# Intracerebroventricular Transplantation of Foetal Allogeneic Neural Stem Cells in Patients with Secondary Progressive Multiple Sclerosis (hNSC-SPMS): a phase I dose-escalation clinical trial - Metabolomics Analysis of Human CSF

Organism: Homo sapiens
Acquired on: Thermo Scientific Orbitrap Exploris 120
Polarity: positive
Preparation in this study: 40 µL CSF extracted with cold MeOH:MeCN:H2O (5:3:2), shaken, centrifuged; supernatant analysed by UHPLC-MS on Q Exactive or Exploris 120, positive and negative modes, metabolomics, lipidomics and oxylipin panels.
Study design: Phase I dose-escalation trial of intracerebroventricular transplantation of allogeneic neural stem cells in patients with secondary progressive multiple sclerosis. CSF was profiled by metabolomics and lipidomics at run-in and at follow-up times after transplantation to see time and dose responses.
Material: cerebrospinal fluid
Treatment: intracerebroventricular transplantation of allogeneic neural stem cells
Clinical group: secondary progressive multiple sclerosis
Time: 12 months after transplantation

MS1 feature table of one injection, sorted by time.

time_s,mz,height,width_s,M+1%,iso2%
111,308.978,4.3e5,1,-,-
111,269.172,2.8e5,1,-,-
111,141.091,8.3e4,6,-,-
111,267.120,7.2e4,1,-,-
111,158.986,6.0e4,9,-,-
111,192.976,2.0e5,8,-,-
111,169.086,9.2e4,6,-,-
111,136.062,7.3e4,8,-,-
111,277.068,6.4e4,1,-,-
111,295.115,5.9e4,6,-,-
111,209.078,5.6e4,2,-,-
111,157.013,5.1e4,10,-,-
112,102.034,3.6e5,10,-,-
112,103.508,1.2e5,8,-,-
112,194.975,1.1e5,15,-,-
112,145.979,6.8e4,16,-,-
112,111.519,3.9e5,11,-,-
112,99.014,3.5e5,3,-,-
112,94.045,2.9e5,10,-,-
112,90.008,1.7e5,7,-,-
112,257.168,1.6e5,2,-,-
112,213.111,7.9e4,3,-,-
112,427.221,6.2e4,20,-,-
112,146.081,5.4e4,11,-,-
112,562.380,3.5e5,1,-,-
112,301.116,3.3e5,1,-,-
112,766.981,1.2e5,2,-,-
112,169.122,9.7e4,5,-,-
112,209.115,8.1e4,4,-,-
112,217.034,4.8e4,11,-,-
113,97.515,4.0e5,17,-,-
113,567.335,3.3e5,1,-,-
113,321.131,2.6e5,1,-,-
113,156.991,1.4e5,11,-,-
113,110.060,1.1e5,1,-,-
113,763.977,1.0e5,2,72,-
113,299.149,8.3e4,1,-,-
113,411.094,5.6e4,4,-,-
113,279.232,5.4e4,16,-,-
113,121.958,4.9e4,4,-,-
113,173.030,4.8e4,4,-,-
113,487.109,4.3e4,15,-,-
113,149.117,6.0e5,1,-,-
113,209.128,1.9e5,2,-,-
113,862.853,9.1e4,4,-,-
113,116.015,8.2e4,7,-,-
113,201.112,6.8e4,5,-,-
113,241.180,5.5e4,4,-,-
113,90.055,5.3e4,13,-,-
113,225.060,5.0e4,11,-,-
113,441.246,3.5e5,1,-,-
113,361.222,2.7e5,83,-,-
113,131.974,2.5e5,11,-,-
113,269.211,1.8e5,86,-,-
113,330.163,1.2e5,83,-,-
113,862.979,9.2e4,4,-,-
113,862.726,7.3e4,4,-,-
113,668.178,7.1e4,11,-,-
113,764.089,5.8e4,2,-,-
113,595.156,5.2e4,17,-,-
113,223.180,4.8e4,2,-,-
113,100.014,4.4e4,5,-,-
113,194.115,2.4e5,2,-,-
113,102.509,2.1e5,6,-,-
113,115.016,1.5e5,8,-,-
113,172.133,1.2e5,2,-,-
113,767.204,1.0e5,1,-,-
113,281.172,8.0e4,4,-,-
113,767.092,7.5e4,2,-,-
113,116.107,5.6e4,1,-,-
113,185.154,5.0e4,3,-,-
113,166.086,4.6e4,3,-,-
113,300.262,4.2e4,7,-,-
113,374.098,4.2e4,2,-,-
113,610.185,4.1e4,2,-,-
113,151.075,4.0e4,6,-,-
114,114.017,2.2e5,8,-,-
114,93.504,1.7e5,9,-,-
114,95.502,6.7e4,5,-,-
114,127.075,5.6e4,8,-,-
114,159.113,4.3e4,12,-,-
114,123.055,4.1e4,5,-,-
114,179.106,4.0e4,7,-,-
114,215.125,4.7e5,1,-,-
114,77.999,1.7e5,15,-,-
114,99.012,1.3e5,2,-,-
114,94.502,1.1e5,9,-,-
114,273.097,1.0e5,84,-,-
114,265.105,8.4e4,4,-,-
114,344.215,6.4e4,15,-,-
114,155.107,6.2e4,9,-,-
114,217.180,5.1e4,3,-,-
114,153.091,4.6e4,9,-,-
114,562.129,4.0e4,4,-,-
114,273.167,3.3e5,1,-,-
114,98.014,2.4e5,65,-,-
114,625.378,2.4e5,1,-,-
114,409.758,1.9e5,1,-,-
114,576.396,1.9e5,1,-,-
114,581.351,1.9e5,1,-,-
